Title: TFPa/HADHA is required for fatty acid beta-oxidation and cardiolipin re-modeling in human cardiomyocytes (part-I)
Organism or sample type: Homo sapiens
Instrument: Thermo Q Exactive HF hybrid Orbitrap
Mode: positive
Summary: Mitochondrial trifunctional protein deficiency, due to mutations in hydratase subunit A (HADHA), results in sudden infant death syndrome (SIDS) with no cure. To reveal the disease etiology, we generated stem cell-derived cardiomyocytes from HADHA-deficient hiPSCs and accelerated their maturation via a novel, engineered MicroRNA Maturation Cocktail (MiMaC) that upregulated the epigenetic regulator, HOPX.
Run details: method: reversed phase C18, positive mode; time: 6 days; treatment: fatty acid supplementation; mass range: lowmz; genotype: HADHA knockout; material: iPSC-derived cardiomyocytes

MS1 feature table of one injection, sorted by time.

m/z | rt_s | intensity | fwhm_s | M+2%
583.323 | 287 | 4.2e5 | 3 | -
170.096 | 287 | 3.7e5 | 1 | -
183.391 | 288 | 1.0e6 | 7 | -
750.565 | 288 | 8.5e5 | 2 | -
226.144 | 288 | 7.1e5 | 4 | -
156.881 | 288 | 7.0e5 | 4 | -
932.620 | 288 | 6.5e5 | 2 | -
156.885 | 288 | 4.8e5 | 3 | -
226.150 | 288 | 4.8e5 | 3 | -
603.293 | 288 | 3.8e5 | 3 | -
157.132 | 288 | 2.3e5 | 3 | -
811.065 | 289 | 6.4e5 | 3 | -
226.394 | 289 | 3.2e5 | 4 | -
130.162 | 289 | 2.2e5 | 3 | -
756.499 | 289 | 1.4e6 | 4 | -
810.011 | 289 | 1.2e6 | 3 | -
740.545 | 290 | 1.2e6 | 3 | -
788.637 | 290 | 1.1e6 | 4 | -
653.550 | 290 | 1.1e6 | 3 | -
782.169 | 290 | 7.2e5 | 3 | -
757.448 | 290 | 6.0e5 | 3 | -
913.577 | 290 | 3.7e5 | 3 | -
551.503 | 291 | 1.8e6 | 3 | -
304.214 | 291 | 1.3e6 | 3 | -
930.605 | 291 | 1.3e6 | 3 | -
794.062 | 291 | 7.1e5 | 3 | -
793.558 | 292 | 3.6e5 | 4 | -
863.564 | 292 | 1.4e6 | 4 | -
552.507 | 292 | 7.1e5 | 4 | -
236.074 | 292 | 8.4e5 | 1 | -
180.159 | 292 | 3.1e5 | 4 | -
830.565 | 293 | 1.6e6 | 3 | -
575.551 | 293 | 4.2e5 | 2 | -
700.573 | 294 | 1.7e6 | 3 | -
790.542 | 294 | 2.4e6 | 7 | -
202.148 | 294 | 1.7e6 | 4 | -
202.393 | 294 | 1.4e6 | 3 | -
202.399 | 294 | 8.5e5 | 4 | -
790.575 | 294 | 8.2e5 | 3 | -
304.210 | 295 | 1.5e6 | 3 | -
733.660 | 295 | 8.4e5 | 3 | -
190.391 | 295 | 3.1e5 | 4 | -
202.645 | 295 | 2.9e5 | 3 | -
764.362 | 295 | 1.9e6 | 3 | -
190.146 | 295 | 1.4e6 | 5 | -
125.000 | 295 | 1.3e6 | 3 | -
733.690 | 296 | 1.9e6 | 3 | -
784.736 | 296 | 1.9e6 | 3 | -
215.087 | 296 | 7.3e5 | 3 | -
769.560 | 296 | 1.7e6 | 4 | -
752.859 | 296 | 1.3e6 | 3 | -
1148.841 | 296 | 8.4e5 | 3 | -
734.642 | 296 | 6.8e5 | 3 | -
719.596 | 297 | 1.0e6 | 4 | -
690.507 | 297 | 1.5e6 | 7 | -
836.606 | 298 | 2.1e6 | 6 | -
743.577 | 298 | 3.4e5 | 5 | -
816.589 | 298 | 6.9e5 | 1 | -
783.069 | 298 | 6.8e5 | 2 | -
690.543 | 299 | 1.8e6 | 3 | -
232.119 | 299 | 7.8e5 | 3 | -
185.127 | 299 | 4.8e5 | 3 | -
784.184 | 299 | 4.8e5 | 3 | -
762.601 | 299 | 1.7e6 | 3 | -
796.077 | 299 | 7.1e5 | 3 | -
812.148 | 299 | 6.4e5 | 3 | -
758.398 | 299 | 6.2e5 | 3 | -
196.399 | 300 | 2.1e6 | 3 | -
785.502 | 300 | 2.0e6 | 3 | -
775.548 | 300 | 7.0e5 | 3 | -
774.542 | 300 | 5.1e5 | 4 | -
842.628 | 300 | 2.7e5 | 3 | -
185.132 | 300 | 2.6e5 | 3 | -
762.502 | 300 | 7.8e5 | 3 | -
604.538 | 300 | 6.0e5 | 3 | -
837.610 | 300 | 4.6e5 | 3 | -
795.576 | 301 | 9.8e5 | 3 | -
807.068 | 301 | 6.4e5 | 2 | -
735.562 | 301 | 5.4e5 | 4 | -
813.199 | 301 | 2.3e5 | 3 | -
124.087 | 301 | 3.4e5 | 4 | -
230.140 | 301 | 3.3e5 | 2 | -
860.616 | 302 | 6.2e5 | 3 | -
736.528 | 302 | 4.9e5 | 4 | -
754.536 | 302 | 2.9e5 | 4 | -
188.055 | 302 | 2.8e5 | 2 | -
906.606 | 302 | 2.7e6 | 5 | 18
889.580 | 302 | 1.3e6 | 5 | -
796.583 | 302 | 9.6e5 | 6 | -
217.089 | 302 | 7.6e5 | 6 | -
159.030 | 302 | 5.3e5 | 5 | -
911.560 | 302 | 4.1e5 | 2 | -
748.605 | 302 | 3.7e5 | 2 | -
698.511 | 302 | 3.2e5 | 2 | -
170.096 | 302 | 2.8e5 | 5 | -
214.102 | 303 | 8.0e5 | 4 | -
219.047 | 303 | 4.8e5 | 5 | -
596.608 | 303 | 3.8e5 | 3 | -
625.519 | 303 | 2.9e5 | 2 | -
731.605 | 303 | 2.4e5 | 4 | -
509.504 | 303 | 2.7e6 | 4 | -
788.516 | 303 | 1.1e6 | 2 | -
236.074 | 303 | 5.6e5 | 5 | -
233.112 | 303 | 4.7e5 | 2 | -
194.117 | 303 | 3.3e5 | 2 | -
214.074 | 303 | 3.2e5 | 2 | -
214.077 | 303 | 1.0e6 | 15 | -
216.095 | 303 | 7.3e5 | 8 | -
281.165 | 303 | 5.6e5 | 13 | -
160.023 | 303 | 4.3e5 | 2 | -
924.268 | 303 | 4.2e5 | 3 | 68
341.305 | 303 | 3.8e5 | 2 | -
200.074 | 303 | 3.6e5 | 4 | -
447.347 | 303 | 2.9e5 | 3 | -
191.631 | 304 | 8.6e5 | 4 | -
132.138 | 304 | 4.7e5 | 5 | -
191.882 | 304 | 4.1e5 | 4 | -
125.107 | 304 | 3.4e5 | 5 | -
191.887 | 304 | 3.2e5 | 3 | -
191.636 | 304 | 8.6e5 | 4 | -
770.587 | 304 | 5.2e5 | 3 | -
339.289 | 304 | 3.7e5 | 3 | -
784.499 | 305 | 2.3e6 | 6 | -
191.640 | 305 | 1.8e6 | 4 | -
788.597 | 305 | 1.5e6 | 4 | -
191.645 | 305 | 1.0e6 | 4 | -
191.891 | 305 | 8.5e5 | 4 | -
191.896 | 305 | 4.7e5 | 4 | -
784.695 | 306 | 1.0e6 | 2 | -
796.076 | 306 | 2.4e5 | 5 | -
828.622 | 306 | 2.3e5 | 3 | -
179.128 | 306 | 1.9e5 | 3 | -
784.718 | 306 | 5.5e5 | 2 | -
790.555 | 306 | 4.6e5 | 4 | -
738.504 | 306 | 4.6e5 | 3 | -
125.000 | 306 | 3.9e5 | 3 | -
393.290 | 306 | 3.6e5 | 2 | -
873.583 | 306 | 3.5e5 | 3 | -
165.091 | 307 | 2.2e6 | 3 | -
698.512 | 307 | 7.2e5 | 3 | -
762.529 | 307 | 4.9e5 | 3 | -
445.367 | 307 | 2.5e6 | 4 | -
366.264 | 307 | 1.6e6 | 18 | -
836.541 | 307 | 1.2e6 | 5 | -
478.389 | 307 | 1.1e6 | 9 | -
1052.709 | 307 | 9.9e5 | 2 | -
796.547 | 307 | 9.2e5 | 4 | -
861.619 | 307 | 6.6e5 | 3 | -
531.501 | 307 | 6.4e5 | 2 | -
209.081 | 307 | 6.1e5 | 12 | -
736.585 | 307 | 5.2e5 | 4 | -
703.575 | 307 | 5.2e5 | 5 | -
772.548 | 307 | 5.2e5 | 3 | -
300.145 | 307 | 4.2e5 | 2 | -
203.636 | 307 | 4.2e5 | 2 | -
492.404 | 307 | 3.3e5 | 10 | -
350.254 | 307 | 2.0e5 | 8 | -
203.642 | 307 | 1.9e5 | 3 | -
198.144 | 308 | 1.2e6 | 3 | -
517.485 | 308 | 1.0e6 | 4 | -
198.150 | 308 | 7.0e5 | 3 | -
198.395 | 308 | 6.3e5 | 3 | -
198.400 | 308 | 3.1e5 | 3 | -
813.610 | 308 | 2.1e6 | 4 | -
236.167 | 308 | 6.4e5 | 4 | -
191.070 | 308 | 6.2e5 | 3 | -
202.897 | 308 | 3.8e5 | 4 | -
185.631 | 308 | 3.5e5 | 3 | -
167.034 | 308 | 2.9e5 | 6 | -
380.279 | 309 | 8.5e5 | 8 | -
202.652 | 309 | 4.7e5 | 4 | -
195.157 | 309 | 2.7e5 | 10 | -
233.112 | 309 | 3.0e5 | 11 | -
228.105 | 309 | 2.7e5 | 7 | -
764.520 | 309 | 1.4e6 | 4 | -
202.646 | 309 | 7.5e5 | 4 | -
823.603 | 309 | 3.2e5 | 4 | -
352.248 | 309 | 3.0e5 | 5 | -
786.504 | 309 | 2.5e5 | 4 | -
832.582 | 310 | 1.8e6 | 5 | -
778.595 | 310 | 8.8e5 | 5 | -
601.519 | 310 | 2.8e5 | 4 | -
187.057 | 310 | 2.6e5 | 2 | -
719.608 | 310 | 2.1e5 | 4 | -
814.613 | 310 | 1.9e5 | 2 | -
212.074 | 310 | 3.4e5 | 5 | -
195.123 | 310 | 2.7e5 | 6 | -
144.175 | 311 | 4.4e5 | 12 | -
822.601 | 311 | 4.1e5 | 5 | -
160.023 | 311 | 3.4e5 | 5 | -
166.097 | 311 | 3.2e5 | 5 | -
413.266 | 311 | 3.0e5 | 6 | -
170.096 | 311 | 2.3e5 | 5 | -
762.764 | 311 | 2.0e5 | 3 | -
764.556 | 311 | 1.4e6 | 3 | -
192.144 | 311 | 1.4e6 | 4 | -
192.149 | 311 | 9.1e5 | 4 | -
192.395 | 311 | 7.1e5 | 4 | -
185.640 | 311 | 4.8e5 | 4 | -
192.400 | 311 | 4.5e5 | 4 | -
779.598 | 311 | 4.1e5 | 5 | -
185.645 | 311 | 2.9e5 | 4 | -
185.891 | 311 | 2.3e5 | 4 | -
324.217 | 312 | 2.0e6 | 14 | -
301.141 | 312 | 1.2e6 | 5 | -
142.004 | 312 | 2.1e5 | 5 | -
158.154 | 312 | 2.0e5 | 9 | -
436.342 | 312 | 5.4e5 | 8 | -
135.084 | 312 | 4.6e5 | 9 | -
762.601 | 312 | 4.0e5 | 4 | -
188.055 | 312 | 2.4e5 | 4 | -
911.563 | 312 | 9.3e5 | 2 | 14
156.113 | 312 | 8.2e5 | 14 | -
180.159 | 312 | 4.1e5 | 9 | -
479.392 | 312 | 3.3e5 | 8 | -
816.591 | 313 | 1.4e6 | 2 | -
932.621 | 313 | 1.1e6 | 3 | 20
655.565 | 313 | 9.3e5 | 4 | -
159.011 | 313 | 7.3e5 | 12 | -
764.616 | 313 | 6.4e5 | 3 | -
129.102 | 313 | 5.1e5 | 8 | -
192.138 | 313 | 3.2e5 | 4 | -
283.274 | 313 | 3.0e5 | 2 | -
793.556 | 313 | 2.9e5 | 2 | -
139.123 | 313 | 2.7e5 | 4 | -
754.537 | 313 | 2.3e5 | 4 | -
198.654 | 313 | 5.5e5 | 4 | -
915.596 | 313 | 4.7e5 | 2 | -
198.899 | 313 | 4.4e5 | 4 | -
164.136 | 313 | 3.1e5 | 6 | -
198.904 | 313 | 2.8e5 | 2 | -
152.047 | 313 | 2.6e5 | 3 | -
198.648 | 314 | 9.6e5 | 4 | -
886.630 | 314 | 3.4e5 | 3 | -
304.213 | 314 | 5.8e5 | 4 | -
579.535 | 315 | 5.6e5 | 3 | -
756.402 | 315 | 4.2e5 | 4 | -
282.279 | 315 | 3.5e5 | 7 | -
183.149 | 315 | 2.6e6 | 3 | -
183.154 | 315 | 1.8e6 | 3 | -
202.646 | 315 | 1.5e6 | 3 | -
196.143 | 315 | 1.4e6 | 3 | -
674.511 | 315 | 1.4e6 | 7 | -
583.509 | 315 | 9.7e5 | 3 | -
202.652 | 315 | 9.6e5 | 3 | -
196.148 | 315 | 8.9e5 | 3 | -
202.897 | 315 | 7.1e5 | 3 | -
202.903 | 315 | 5.1e5 | 3 | -
183.405 | 315 | 4.0e5 | 2 | -
242.120 | 316 | 2.6e5 | 11 | -
181.134 | 316 | 2.2e6 | 4 | -
181.379 | 316 | 1.5e6 | 4 | -
181.384 | 316 | 1.0e6 | 4 | -
725.456 | 316 | 7.9e5 | 2 | -
196.394 | 316 | 5.6e5 | 4 | -
196.399 | 316 | 4.0e5 | 3 | -
186.144 | 316 | 3.9e5 | 2 | -
181.630 | 316 | 3.2e5 | 3 | -
130.162 | 316 | 2.1e5 | 7 | -
835.604 | 317 | 1.2e6 | 4 | -
728.539 | 317 | 9.1e5 | 4 | -
798.600 | 317 | 8.4e5 | 4 | -
484.282 | 317 | 7.3e5 | 4 | -
780.588 | 317 | 2.0e6 | 4 | -
842.580 | 318 | 2.3e6 | 5 | -
792.551 | 318 | 1.1e6 | 3 | -
304.208 | 318 | 8.9e5 | 5 | -
184.145 | 318 | 8.4e5 | 4 | -
710.827 | 318 | 1.1e6 | 3 | -
759.520 | 318 | 1.0e6 | 4 | -
745.559 | 318 | 6.9e5 | 4 | -
734.207 | 319 | 6.6e5 | 3 | -
605.550 | 319 | 2.5e6 | 4 | -
759.499 | 319 | 1.4e6 | 4 | -
184.140 | 319 | 1.4e6 | 4 | -
710.846 | 319 | 1.3e6 | 4 | -
735.473 | 319 | 1.2e6 | 3 | -
883.610 | 319 | 1.0e6 | 3 | -
187.888 | 319 | 8.8e5 | 5 | -
734.219 | 319 | 4.2e5 | 3 | -
865.580 | 319 | 7.9e5 | 3 | -
187.632 | 320 | 2.5e6 | 5 | -
187.883 | 320 | 1.2e6 | 4 | -
187.638 | 320 | 1.6e6 | 4 | -
772.523 | 320 | 1.5e6 | 5 | -
882.606 | 320 | 1.5e6 | 3 | -
606.554 | 320 | 1.1e6 | 3 | -
609.523 | 320 | 7.9e5 | 4 | -
772.077 | 323 | 1.8e6 | 3 | -
767.411 | 323 | 1.1e6 | 4 | -
765.597 | 323 | 1.1e6 | 5 | -
760.951 | 323 | 9.3e5 | 3 | -
786.855 | 323 | 2.5e6 | 4 | -
190.649 | 323 | 2.1e6 | 5 | -
755.854 | 323 | 1.7e6 | 2 | -
783.637 | 323 | 1.5e6 | 4 | -
731.547 | 323 | 6.8e5 | 3 | -
754.832 | 324 | 2.3e6 | 6 | -
760.979 | 324 | 1.4e6 | 5 | -
766.411 | 324 | 1.1e6 | 3 | -
125.000 | 325 | 1.8e6 | 3 | -
771.574 | 325 | 1.6e6 | 5 | -
197.637 | 325 | 8.2e5 | 3 | -
842.582 | 325 | 7.0e5 | 2 | -
605.551 | 326 | 2.1e6 | 3 | -
202.646 | 326 | 2.3e6 | 4 | -
202.897 | 326 | 1.1e6 | 4 | -
743.541 | 327 | 2.7e6 | 5 | -
202.652 | 327 | 1.4e6 | 4 | -
202.903 | 327 | 5.9e5 | 4 | -
828.574 | 327 | 8.5e5 | 2 | -
196.897 | 328 | 2.7e6 | 9 | -
196.903 | 328 | 1.6e6 | 9 | -
832.583 | 328 | 1.3e6 | 3 | -
787.518 | 328 | 1.3e6 | 8 | -
740.550 | 328 | 5.7e5 | 3 | -
732.610 | 328 | 2.9e5 | 3 | -
304.206 | 328 | 5.8e5 | 4 | -
810.093 | 328 | 5.1e5 | 2 | -
785.086 | 328 | 2.5e5 | 7 | -
760.321 | 329 | 5.8e5 | 4 | -
791.607 | 329 | 3.1e5 | 7 | -
745.624 | 329 | 2.2e5 | 2 | -
824.616 | 330 | 6.0e5 | 2 | -
625.624 | 330 | 5.9e5 | 2 | -
782.606 | 331 | 5.5e5 | 4 | -
756.592 | 331 | 4.4e5 | 3 | -
131.162 | 331 | 2.0e6 | 6 | -
758.569 | 331 | 1.1e6 | 14 | -
574.519 | 331 | 1.0e6 | 3 | -
809.651 | 331 | 8.7e5 | 4 | -
812.541 | 331 | 7.1e5 | 5 | -
122.604 | 331 | 4.4e5 | 3 | -
546.488 | 331 | 4.0e5 | 3 | -
787.004 | 331 | 3.4e5 | 4 | -
165.091 | 331 | 4.4e5 | 3 | -
809.084 | 331 | 4.3e5 | 4 | -
122.606 | 331 | 2.7e5 | 4 | -
764.617 | 332 | 2.5e6 | 4 | 8
728.604 | 332 | 1.6e6 | 4 | -
830.637 | 332 | 4.1e5 | 4 | -
207.102 | 332 | 3.8e5 | 2 | -
824.553 | 332 | 2.6e5 | 4 | -
786.711 | 333 | 1.3e6 | 7 | -
740.519 | 333 | 1.2e6 | 4 | -
797.588 | 333 | 7.1e5 | 5 | -
760.343 | 333 | 4.4e5 | 4 | -
834.598 | 334 | 8.6e5 | 5 | -
798.595 | 334 | 7.6e5 | 4 | -
577.519 | 334 | 5.1e5 | 4 | -
179.631 | 334 | 4.6e5 | 4 | -
682.597 | 334 | 3.5e5 | 2 | -
631.566 | 334 | 2.5e5 | 3 | -
203.402 | 334 | 2.1e5 | 6 | -
817.578 | 334 | 1.2e6 | 11 | -
741.522 | 334 | 4.7e5 | 3 | -
998.286 | 334 | 1.9e5 | 2 | -
159.030 | 335 | 6.8e5 | 3 | -
160.023 | 335 | 4.3e5 | 2 | -
214.105 | 335 | 4.1e5 | 4 | -
999.288 | 335 | 3.0e5 | 2 | -
233.112 | 335 | 3.6e5 | 7 | -
722.586 | 335 | 2.4e5 | 4 | -
816.575 | 335 | 2.2e6 | 13 | -
745.622 | 335 | 2.0e6 | 4 | -
759.572 | 335 | 5.2e5 | 8 | -
582.509 | 335 | 4.9e5 | 3 | -
203.150 | 335 | 4.5e5 | 5 | -
777.647 | 335 | 3.7e5 | 4 | -
179.636 | 335 | 3.2e5 | 5 | -
756.552 | 335 | 3.2e5 | 2 | -
759.639 | 335 | 3.1e5 | 4 | -
564.535 | 336 | 2.1e6 | 3 | -
179.640 | 336 | 9.7e5 | 4 | -
610.184 | 336 | 8.8e5 | 4 | 45
809.651 | 336 | 7.5e5 | 4 | -
546.524 | 336 | 7.3e5 | 3 | -
179.645 | 336 | 5.4e5 | 4 | -
179.891 | 336 | 4.3e5 | 4 | -
179.896 | 336 | 2.4e5 | 4 | -
758.605 | 336 | 2.3e5 | 5 | -
829.679 | 336 | 1.6e6 | 4 | 24
855.658 | 336 | 5.2e5 | 4 | -
818.579 | 336 | 3.2e5 | 5 | -
862.632 | 337 | 1.0e6 | 5 | 13
192.135 | 337 | 2.5e6 | 4 | -
192.140 | 337 | 1.5e6 | 4 | -
192.386 | 337 | 1.4e6 | 4 | -
764.560 | 337 | 1.3e6 | 4 | -
627.534 | 337 | 1.2e6 | 4 | -
192.391 | 337 | 8.7e5 | 4 | -
791.535 | 337 | 8.7e5 | 5 | -
803.664 | 337 | 6.4e5 | 4 | -
810.658 | 337 | 3.3e5 | 2 | -
732.610 | 337 | 3.1e5 | 5 | -
556.493 | 337 | 2.7e5 | 2 | -
224.201 | 337 | 1.9e5 | 8 | -
304.212 | 338 | 4.6e5 | 4 | -
790.531 | 338 | 1.5e6 | 5 | -
603.534 | 338 | 4.9e5 | 3 | -
